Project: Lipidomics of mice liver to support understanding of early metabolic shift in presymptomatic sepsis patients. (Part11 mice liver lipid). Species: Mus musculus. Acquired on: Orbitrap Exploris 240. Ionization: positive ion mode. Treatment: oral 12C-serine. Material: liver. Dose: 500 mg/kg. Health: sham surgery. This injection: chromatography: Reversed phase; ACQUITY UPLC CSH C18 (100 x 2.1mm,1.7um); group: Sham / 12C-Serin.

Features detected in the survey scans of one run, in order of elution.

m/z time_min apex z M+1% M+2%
980.516 9.51 5.6e5 - - -
204.572 9.51 3.9e5 - - -
861.330 9.52 1.1e6 - - -
819.381 9.52 9.2e5 - - -
299.062 9.52 8.2e5 - - -
949.180 9.52 6.4e5 - - -
970.294 9.52 6.4e5 - - -
852.565 9.52 5.1e5 - - -
859.305 9.52 3.9e5 - - -
438.379 9.52 3.6e5 - - -
974.498 9.52 3.4e5 - - -
874.343 9.53 1.8e6 1 81 -
801.160 9.53 1.6e6 1 67 59
614.180 9.53 1.1e6 - - -
982.311 9.54 1.8e6 1 86 98
891.210 9.54 1.7e6 - - -
968.294 9.54 9.2e5 - - -
900.182 9.54 6.6e5 - - -
752.560 9.54 4.8e5 - - -
863.323 9.54 4.7e5 - - -
819.637 9.54 3.2e5 - - -
892.215 9.55 1.7e6 - - -
936.234 9.55 8.1e5 - - -
845.292 9.55 5.1e5 - - -
840.209 9.55 4.1e5 - - -
954.281 9.56 2.2e6 1 93 89
1046.205 9.56 1.4e6 - - -
937.234 9.56 8.0e5 - - -
932.204 9.56 7.4e5 - - -
915.117 9.56 6.5e5 1 78 92
931.200 9.56 6.2e5 - - -
821.176 9.56 4.8e5 - - -
909.229 9.56 4.3e5 - - -
1100.268 9.56 3.8e5 - - -
445.120 9.56 2.8e5 - - -
282.905 9.56 2.8e5 - - -
924.216 9.57 1.7e6 - - -
950.247 9.57 4.9e5 - - -
952.249 9.57 4.8e5 - - -
939.230 9.57 4.7e5 - - -
389.397 9.57 4.0e5 - - -
297.083 9.57 2.7e5 - - -
947.180 9.58 6.4e5 1 75 -
969.299 9.58 6.3e5 - - -
1048.203 9.58 5.2e5 - - -
1031.174 9.58 4.4e5 - - -
1000.268 9.59 1.6e6 1 98 93
1044.201 9.59 1.5e6 - - -
936.304 9.59 7.0e5 1 69 87
1029.170 9.59 6.7e5 - - -
371.241 9.59 4.2e5 - - -
1102.262 9.59 4.0e5 - - -
468.389 9.59 2.8e5 - - -
1073.230 9.59 2.7e5 - - -
526.432 9.59 2.7e5 - - -
1047.200 9.62 9.3e5 - - -
1320.078 9.62 3.5e5 1 102 -
920.201 9.62 3.4e5 - - -
482.405 9.62 2.7e5 - - -
576.474 9.63 1.2e6 1 37 -
612.611 9.63 5.4e5 - - -
1210.362 9.63 4.1e5 - - -
808.080 9.64 6.5e5 - - -
880.158 9.64 2.9e5 - - -
1028.171 9.65 7.0e5 - - -
892.543 9.65 5.5e5 - - -
1098.010 9.65 4.6e5 - - -
1370.094 9.66 1.1e6 1 82 -
820.585 9.66 5.8e5 - - -
804.567 9.66 4.9e5 2 154 -
768.554 9.67 1.4e6 1 53 -
611.607 9.67 1.3e6 - - -
966.561 9.67 9.6e5 - - -
521.512 9.68 1.7e6 1 21 -
962.538 9.68 7.9e5 - - -
796.575 9.68 6.5e5 2 75 -
1030.171 9.68 5.3e5 - - -
1235.374 9.69 1.1e6 1 51 73
1227.892 9.69 7.6e5 - - -
820.548 9.69 7.6e5 - - -
425.280 9.69 7.1e5 - - -
1225.352 9.69 6.7e5 - - -
1132.201 9.69 4.9e5 - - -
824.610 9.69 3.8e5 - - -
878.580 9.69 3.8e5 - - -
1105.169 9.70 2.7e6 - - -
1260.372 9.70 9.1e5 2 128 -
823.098 9.70 6.0e5 - - -
790.613 9.70 5.6e5 - - -
813.558 9.70 4.9e5 - - -
1236.841 9.70 4.7e5 - - -
829.576 9.71 1.9e6 1 70 -
202.653 9.71 1.4e6 - - -
1275.868 9.71 7.1e5 2 123 -
1235.872 9.71 7.0e5 - - -
1160.234 9.71 5.7e5 - - -
202.898 9.71 5.0e5 - - -
227.450 9.71 4.8e5 - - -
1106.171 9.72 3.2e6 1 71 47
814.535 9.72 2.6e6 1 50 -
821.592 9.72 1.8e6 2 140 -
424.778 9.72 1.6e6 - - -
1237.879 9.72 1.4e6 - - -
806.570 9.72 1.3e6 1 73 -
1226.382 9.72 1.2e6 2 123 -
895.558 9.72 1.2e6 - - -
632.524 9.72 7.7e5 - - -
202.904 9.72 7.0e5 - - -
865.639 9.72 6.6e5 - - -
924.270 9.73 3.9e6 - - -
833.087 9.73 2.0e6 - - -
203.086 9.73 1.5e6 - - -
917.556 9.73 8.9e5 - - -
202.647 9.73 7.9e5 - - -
883.689 9.73 7.5e5 1 86 -
1268.867 9.73 6.5e5 - - -
770.606 9.73 6.0e5 - - -
202.775 9.73 4.0e5 - - -
925.271 9.75 4.0e6 - - -
1104.170 9.75 3.1e6 - - -
830.073 9.75 2.2e6 - - -
864.071 9.75 1.2e6 - - -
821.048 9.75 1.1e6 - - -
830.502 9.75 6.2e5 - - -
1234.371 9.75 5.9e5 2 167 -
756.549 9.76 4.0e5 - - -
927.270 9.77 2.0e6 - - -
894.555 9.77 1.8e6 - - -
1161.236 9.77 8.4e5 1 86 -
994.558 9.77 7.0e5 - - -
1133.203 9.77 4.3e5 - - -
202.083 9.77 3.5e5 - - -
808.583 9.78 3.8e6 1 58 -
900.571 9.78 1.6e6 1 63 -
892.284 9.78 1.4e6 - - -
839.217 9.78 1.4e6 - - -
839.626 9.78 1.2e6 - - -
824.556 9.78 1.2e6 - - -
878.158 9.78 1.1e6 - - -
890.539 9.78 6.0e5 - - -
967.566 9.78 6.0e5 - - -
929.271 9.78 5.5e5 - - -
1262.385 9.78 5.0e5 - - -
891.284 9.79 1.5e6 - - -
877.158 9.81 1.6e6 - - -
825.557 9.81 5.5e5 - - -
874.571 9.81 5.5e5 1 63 -
371.102 9.81 3.0e5 - - -
890.281 9.82 1.8e6 - - -
920.201 9.82 1.3e6 1 90 -
893.282 9.82 1.1e6 - - -
840.214 9.82 6.9e5 1 36 -
868.654 9.82 6.8e5 1 55 -
930.549 9.82 3.7e5 - - -
863.251 9.82 3.6e5 1 59 -
862.249 9.82 3.4e5 - - -
918.560 9.82 2.7e5 - - -
950.248 9.83 3.9e6 1 85 72
818.568 9.83 2.4e6 1 48 -
858.599 9.83 1.8e6 1 58 -
879.158 9.83 1.2e6 1 61 -
928.214 9.83 4.9e5 - - -
899.140 9.84 1.4e6 1 82 74
371.241 9.84 4.1e5 - - -
909.202 9.84 2.7e5 - - -
915.116 9.86 3.0e6 1 83 74
911.212 9.86 2.8e5 1 74 -
836.514 9.86 2.7e5 - - -
610.185 9.87 3.2e5 - - -
1072.234 9.88 1.0e6 1 105 84
908.202 9.88 3.9e5 - - -
1067.132 9.88 2.8e5 1 74 -
300.145 9.89 5.4e5 - - -
1086.248 9.89 3.8e5 1 108 106
878.284 9.89 3.4e5 - - -
816.214 9.90 1.2e6 1 72 39
1048.202 9.90 1.1e6 1 39 13
852.249 9.90 7.5e5 1 54 -
582.509 9.90 7.1e5 1 45 -
879.284 9.90 3.2e5 1 70 42
214.918 9.90 2.7e5 - - -
604.442 9.90 2.6e5 - - -
815.214 9.91 1.3e6 - - -
587.465 9.92 7.7e5 1 43 -
1100.267 9.92 7.0e5 1 105 96
603.439 9.93 6.1e5 - - -
288.922 9.93 3.0e5 - - -
936.304 9.98 3.5e5 - - -
282.905 9.99 3.1e5 - - -
1058.311 10.01 7.0e5 1 105 96
938.304 10.01 3.5e5 1 51 -
723.534 10.01 2.7e5 - - -
1030.278 10.02 9.2e5 1 97 74
848.615 10.02 8.0e5 - - -
1005.245 10.02 7.6e5 - - -
862.633 10.02 4.5e5 1 52 -
701.409 10.03 2.7e5 - - -
760.237 10.04 1.5e6 1 77 64
1061.306 10.04 4.4e5 - - -
937.304 10.04 3.7e5 - - -
